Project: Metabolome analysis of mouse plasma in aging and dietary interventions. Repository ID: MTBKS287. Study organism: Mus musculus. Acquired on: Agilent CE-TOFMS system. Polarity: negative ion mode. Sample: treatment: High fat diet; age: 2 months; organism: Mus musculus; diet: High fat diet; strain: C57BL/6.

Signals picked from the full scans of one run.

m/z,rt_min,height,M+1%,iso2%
118.046,6.33,2.0e3,-,-
61.819,6.33,1.5e3,-,-
61.117,6.34,2.8e3,-,-
60.953,6.35,2.5e3,-,-
118.552,6.35,2.0e3,-,-
89.024,6.35,1.3e3,-,-
150.043,6.36,1.3e3,-,-
121.970,6.37,1.4e3,-,-
58.695,6.38,4.3e3,-,-
122.041,6.38,2.8e3,-,-
59.886,6.40,8.6e3,-,-
58.945,6.40,4.8e3,-,-
123.989,6.40,2.1e3,-,-
61.144,6.41,2.5e3,-,-
61.682,6.41,1.6e3,-,-
106.021,6.42,2.0e3,-,-
60.604,6.44,3.8e3,-,-
60.441,6.47,4.4e3,-,-
120.651,6.47,3.6e3,-,-
121.778,6.47,1.5e3,-,-
121.810,6.47,1.5e3,-,-
75.980,6.49,1.9e3,-,-
150.043,6.50,1.3e3,-,-
60.324,6.51,5.5e3,-,-
60.922,6.52,2.8e3,-,-
120.894,6.52,2.7e3,-,-
118.958,6.52,1.8e3,-,-
60.709,6.53,3.3e3,-,-
121.291,6.53,2.2e3,-,-
123.993,6.53,2.0e3,-,-
121.727,6.53,1.6e3,-,-
61.372,6.54,2.2e3,-,-
118.476,6.54,2.1e3,-,-
60.863,6.55,2.7e3,-,-
92.131,6.56,8.1e3,-,-
121.843,6.59,1.6e3,-,-
61.714,6.59,1.6e3,-,-
121.175,6.60,2.7e3,-,-
122.041,6.60,2.6e3,-,-
118.451,6.60,2.0e3,-,-
194.989,6.60,1.8e3,-,-
77.023,6.60,1.6e3,-,-
121.970,6.60,1.5e3,-,-
696.032,6.60,1.5e3,-,-
60.963,6.61,2.4e3,-,-
61.244,6.62,2.2e3,-,-
106.025,6.62,1.8e3,-,-
120.242,6.63,6.6e3,-,-
123.989,6.63,1.8e3,-,-
60.383,6.64,5.1e3,-,-
61.163,6.65,2.4e3,-,-
60.641,6.66,3.5e3,-,-
118.667,6.66,1.9e3,-,-
62.177,6.66,1.3e3,-,-
58.784,6.67,4.3e3,-,-
118.927,6.67,2.0e3,-,-
60.718,6.69,3.0e3,-,-
120.964,6.69,2.6e3,-,-
92.525,6.69,1.6e3,-,-
94.016,6.70,3.6e3,-,-
118.337,6.70,2.2e3,-,-
118.412,6.70,2.1e3,-,-
118.881,6.71,1.7e3,-,-
60.166,6.72,6.9e3,-,-
61.090,6.72,3.1e3,-,-
121.688,6.72,1.6e3,-,-
61.682,6.72,1.5e3,-,-
61.865,6.73,1.5e3,-,-
61.573,6.74,1.7e3,-,-
61.153,6.75,2.5e3,-,-
61.381,6.75,1.9e3,-,-
96.973,6.75,1.4e3,-,-
118.977,6.76,1.8e3,-,-
682.022,6.76,1.8e3,-,-
61.737,6.76,1.5e3,-,-
117.910,6.76,1.4e3,-,-
120.357,6.77,5.0e3,-,-
60.663,6.77,3.5e3,-,-
120.907,6.77,2.7e3,-,-
92.280,6.79,3.2e3,-,-
118.248,6.79,2.1e3,-,-
60.899,6.81,2.6e3,-,-
61.609,6.81,1.7e3,-,-
119.936,6.83,7.5e3,-,-
58.941,6.83,4.6e3,-,-
60.482,6.83,4.2e3,-,-
106.025,6.83,2.0e3,-,-
61.481,6.83,1.8e3,-,-
121.861,6.83,1.4e3,-,-
62.085,6.83,1.4e3,-,-
120.172,6.84,7.9e3,-,-
120.587,6.84,4.0e3,-,-
121.496,6.84,2.0e3,-,-
119.981,6.85,7.0e3,-,-
120.702,6.85,3.4e3,-,-
92.335,6.85,2.6e3,-,-
62.024,6.85,2.3e3,-,-
121.926,6.85,1.4e3,-,-
60.935,6.87,2.5e3,-,-
60.184,6.89,7.2e3,-,-
121.419,6.89,2.2e3,-,-
61.609,6.89,1.7e3,-,-
122.099,6.90,1.3e3,-,-
58.789,6.91,4.4e3,-,-
58.882,6.91,4.3e3,-,-
123.989,6.91,2.1e3,-,-
59.914,6.92,8.1e3,-,-
60.450,6.93,4.2e3,-,-
120.996,6.93,2.6e3,-,-
118.970,6.93,1.8e3,-,-
121.707,6.93,1.7e3,-,-
60.854,6.94,2.8e3,-,-
92.436,6.94,2.0e3,-,-
61.947,6.94,1.3e3,-,-
58.971,6.95,4.5e3,-,-
121.849,6.95,1.5e3,-,-
120.389,6.96,5.2e3,-,-
682.029,6.96,1.7e3,-,-
117.972,6.98,1.8e3,-,-
121.656,6.98,1.8e3,-,-
77.999,6.99,3.1e3,-,-
194.984,6.99,1.6e3,-,-
123.993,7.00,2.2e3,-,-
121.522,7.00,1.9e3,-,-
60.618,7.01,3.6e3,-,-
124.040,7.01,2.3e3,-,-
60.166,7.02,7.1e3,-,-
60.785,7.02,3.0e3,-,-
61.190,7.02,2.5e3,-,-
121.252,7.02,2.3e3,-,-
121.547,7.02,1.8e3,-,-
61.618,7.02,1.7e3,-,-
120.664,7.04,3.4e3,-,-
118.856,7.04,1.6e3,-,-
62.057,7.05,1.5e3,-,-
61.390,7.08,2.1e3,-,-
121.906,7.08,1.5e3,-,-
118.527,7.09,1.9e3,-,-
120.173,7.10,8.1e3,-,-
120.210,7.10,6.7e3,-,-
118.730,7.10,1.8e3,-,-
58.945,7.11,4.6e3,-,-
62.028,7.11,2.5e3,-,-
150.048,7.11,1.7e3,-,-
121.579,7.12,1.9e3,-,-
121.861,7.12,1.6e3,-,-
61.627,7.13,1.7e3,-,-
122.099,7.13,1.4e3,-,-
61.920,7.13,1.4e3,-,-
61.774,7.14,1.4e3,-,-
61.943,7.14,1.4e3,-,-
61.094,7.15,3.3e3,-,-
194.989,7.15,1.8e3,-,-
58.633,7.16,4.1e3,-,-
58.507,7.16,2.6e3,-,-
118.438,7.16,2.1e3,-,-
117.940,7.16,1.7e3,-,-
61.518,7.18,1.9e3,-,-
106.025,7.18,1.7e3,-,-
92.582,7.18,1.4e3,-,-
120.951,7.20,2.8e3,-,-
61.536,7.20,1.8e3,-,-
60.215,7.21,6.4e3,-,-
92.224,7.21,3.4e3,-,-
150.044,7.21,1.3e3,-,-
58.580,7.22,3.7e3,-,-
94.015,7.22,3.3e3,-,-
77.997,7.22,3.2e3,-,-
682.028,7.22,1.9e3,-,-
60.292,7.23,5.8e3,-,-
120.753,7.23,3.4e3,-,-
61.450,7.23,1.9e3,-,-
123.993,7.24,1.9e3,-,-
61.646,7.24,1.7e3,-,-
77.022,7.24,1.5e3,-,-
121.175,7.25,2.5e3,-,-
61.190,7.25,2.4e3,-,-
144.996,7.26,1.6e3,-,-
121.701,7.26,1.6e3,-,-
60.663,7.28,3.5e3,-,-
61.263,7.28,2.2e3,-,-
106.021,7.28,1.7e3,-,-
61.938,7.28,1.4e3,-,-
118.723,7.29,1.8e3,-,-
60.758,7.30,3.0e3,-,-
92.313,7.30,2.6e3,-,-
118.856,7.30,1.8e3,-,-
60.364,7.31,5.0e3,-,-
58.910,7.32,4.2e3,-,-
121.374,7.32,2.1e3,-,-
61.874,7.32,1.5e3,-,-
60.292,7.33,5.4e3,-,-
60.428,7.33,4.4e3,-,-
94.016,7.33,3.7e3,-,-
60.799,7.34,3.1e3,-,-
118.280,7.34,2.2e3,-,-
91.038,7.34,1.6e3,-,-
61.664,7.35,1.6e3,-,-
59.931,7.36,7.9e3,-,-
106.025,7.36,2.1e3,-,-
92.252,7.38,3.5e3,-,-
62.028,7.39,2.3e3,-,-
122.112,7.39,1.4e3,-,-
61.504,7.40,1.8e3,-,-
655.993,7.41,1.8e3,-,-
98.968,7.42,4.0e3,-,-
120.600,7.42,3.8e3,-,-
118.970,7.42,1.9e3,-,-
118.286,7.43,2.1e3,-,-
77.022,7.43,1.5e3,-,-
60.609,7.45,3.5e3,-,-
61.824,7.45,1.4e3,-,-
61.783,7.46,1.5e3,-,-
120.740,7.48,3.1e3,-,-
134.043,7.48,2.1e3,-,-
129.004,7.48,1.4e3,-,-
92.162,7.49,4.3e3,-,-
124.040,7.50,2.2e3,-,-
61.345,7.50,2.1e3,-,-
118.704,7.50,1.7e3,-,-
60.836,7.51,2.8e3,-,-
121.752,7.51,1.6e3,-,-
112.988,7.51,1.4e3,-,-
58.941,7.52,4.9e3,-,-
61.459,7.52,1.9e3,-,-
118.970,7.53,1.8e3,-,-
121.637,7.55,1.7e3,-,-
118.451,7.57,1.9e3,-,-
121.830,7.59,1.5e3,-,-
118.179,7.60,2.2e3,-,-
60.518,7.61,4.1e3,-,-
124.035,7.61,2.2e3,-,-
118.336,7.64,2.1e3,-,-
61.427,7.64,1.9e3,-,-
118.882,7.64,1.7e3,-,-
120.485,7.65,4.2e3,-,-
121.817,7.65,1.6e3,-,-
106.021,7.65,1.5e3,-,-
60.659,7.67,3.5e3,-,-
121.354,7.67,2.1e3,-,-
61.522,7.67,1.9e3,-,-
129.004,7.67,1.5e3,-,-
194.988,7.67,1.4e3,-,-
60.899,7.68,2.9e3,-,-
121.579,7.68,1.8e3,-,-
118.819,7.68,1.8e3,-,-
92.190,7.69,3.7e3,-,-
61.190,7.69,2.5e3,-,-
77.023,7.69,1.4e3,-,-
60.229,7.70,6.6e3,-,-
121.246,7.70,2.4e3,-,-
92.130,7.71,8.2e3,-,-
60.446,7.71,4.7e3,-,-
61.163,7.71,2.5e3,-,-
61.358,7.71,2.1e3,-,-
61.545,7.71,1.8e3,-,-
61.929,7.71,1.4e3,-,-
118.653,7.72,1.8e3,-,-
61.199,7.73,2.4e3,-,-
120.625,7.74,3.6e3,-,-
118.375,7.74,1.9e3,-,-
58.744,7.77,4.3e3,-,-
120.843,7.77,2.9e3,-,-
61.915,7.77,1.5e3,-,-
120.338,7.78,5.0e3,-,-
58.767,7.78,4.7e3,-,-
60.464,7.78,4.4e3,-,-
60.695,7.78,3.3e3,-,-
58.505,7.78,2.4e3,-,-
61.518,7.78,1.7e3,-,-
119.975,7.79,6.9e3,-,-
61.691,7.79,1.5e3,-,-
91.039,7.80,1.7e3,-,-
59.940,7.81,8.0e3,-,-
120.173,7.81,7.9e3,-,-
106.021,7.81,1.5e3,-,-
60.166,7.82,7.2e3,-,-
60.419,7.82,4.5e3,-,-
60.184,7.83,7.2e3,-,-
124.040,7.83,2.1e3,-,-
120.274,7.84,5.6e3,-,-
121.688,7.84,1.6e3,-,-
121.175,7.85,2.5e3,-,-
128.999,7.85,1.8e3,-,-
134.044,7.87,2.1e3,-,-
118.971,7.87,1.9e3,-,-
121.952,7.87,1.4e3,-,-
60.215,7.88,6.7e3,-,-
120.689,7.88,3.3e3,-,-
118.653,7.89,1.8e3,-,-
61.751,7.90,1.6e3,-,-
60.346,7.91,5.3e3,-,-
58.740,7.91,4.5e3,-,-
61.436,7.91,1.9e3,-,-
61.089,7.93,3.3e3,-,-
94.018,7.93,3.1e3,-,-
92.246,7.93,3.0e3,-,-
61.144,7.93,2.5e3,-,-
61.335,7.93,2.0e3,-,-
61.463,7.93,1.9e3,-,-
106.025,7.93,1.8e3,-,-
119.866,7.94,8.0e3,-,-
59.945,7.94,7.9e3,-,-
60.954,7.95,2.7e3,-,-
118.501,7.95,1.9e3,-,-
118.691,7.95,1.8e3,-,-
118.730,7.95,1.7e3,-,-
92.397,7.97,2.1e3,-,-
118.927,7.97,1.8e3,-,-
655.992,7.97,1.8e3,-,-
58.918,7.98,4.0e3,-,-
120.562,7.98,3.8e3,-,-
92.291,7.98,2.6e3,-,-
118.147,7.98,2.1e3,-,-
118.564,7.99,2.0e3,-,-
62.085,7.99,1.3e3,-,-
58.678,8.01,4.2e3,-,-
61.399,8.01,2.0e3,-,-
60.663,8.02,3.4e3,-,-
60.754,8.02,3.0e3,-,-
118.009,8.02,1.8e3,-,-
60.184,8.03,7.1e3,-,-
118.831,8.03,1.6e3,-,-
58.941,8.04,4.7e3,-,-
124.040,8.04,1.9e3,-,-
61.636,8.04,1.6e3,-,-
60.455,8.06,4.4e3,-,-
58.820,8.06,4.3e3,-,-
62.028,8.07,2.1e3,-,-
61.582,8.07,1.7e3,-,-
61.094,8.08,2.9e3,-,-
121.253,8.09,2.2e3,-,-
124.036,8.09,2.1e3,-,-
61.678,8.09,1.6e3,-,-
681.045,8.09,1.6e3,-,-
91.037,8.10,1.5e3,-,-
61.847,8.10,1.4e3,-,-
92.190,8.11,3.7e3,-,-
61.190,8.11,2.4e3,-,-
61.714,8.11,1.7e3,-,-
60.166,8.12,7.1e3,-,-
92.313,8.12,2.7e3,-,-
61.792,8.12,1.4e3,-,-
61.810,8.12,1.4e3,-,-
655.985,8.13,1.6e3,-,-
61.573,8.14,1.7e3,-,-
60.220,8.16,6.6e3,-,-
121.496,8.16,1.8e3,-,-
60.686,8.17,3.2e3,-,-
61.335,8.17,2.0e3,-,-
61.262,8.18,2.3e3,-,-
60.184,8.19,6.8e3,-,-
134.044,8.19,1.9e3,-,-
120.204,8.20,7.7e3,-,-
121.907,8.20,1.5e3,-,-
120.842,8.21,2.6e3,-,-
106.025,8.21,1.5e3,-,-
121.881,8.21,1.4e3,-,-
60.989,8.22,5.6e3,-,-
118.122,8.22,1.9e3,-,-
60.554,8.23,3.8e3,-,-
60.835,8.23,2.8e3,-,-
128.999,8.23,1.9e3,-,-
134.047,8.24,1.7e3,-,-
62.024,8.26,2.3e3,-,-
61.943,8.27,1.4e3,-,-
60.184,8.28,6.8e3,-,-
118.191,8.28,2.0e3,-,-
120.907,8.29,2.6e3,-,-
129.004,8.29,1.7e3,-,-
118.071,8.30,1.9e3,-,-
118.653,8.30,1.8e3,-,-
58.445,8.30,1.4e3,-,-
92.291,8.31,2.8e3,-,-
61.500,8.31,1.9e3,-,-
117.984,8.31,1.8e3,-,-
61.764,8.31,1.6e3,-,-
59.900,8.32,8.7e3,-,-
119.981,8.34,6.5e3,-,-
124.040,8.34,2.0e3,-,-
91.039,8.34,1.9e3,-,-
118.501,8.36,2.0e3,-,-
61.404,8.36,1.9e3,-,-
61.609,8.36,1.6e3,-,-
121.785,8.36,1.5e3,-,-
106.021,8.37,1.5e3,-,-
120.280,8.38,5.4e3,-,-
58.829,8.38,4.3e3,-,-
120.497,8.38,4.2e3,-,-
61.108,8.38,2.8e3,-,-
73.029,8.38,1.7e3,-,-
118.666,8.38,1.6e3,-,-
60.917,8.39,2.6e3,-,-
120.173,8.40,7.9e3,-,-
58.722,8.40,4.3e3,-,-
655.995,8.40,1.7e3,-,-
118.603,8.41,1.8e3,-,-
92.313,8.42,2.6e3,-,-
61.774,8.42,1.5e3,-,-
121.535,8.43,1.7e3,-,-
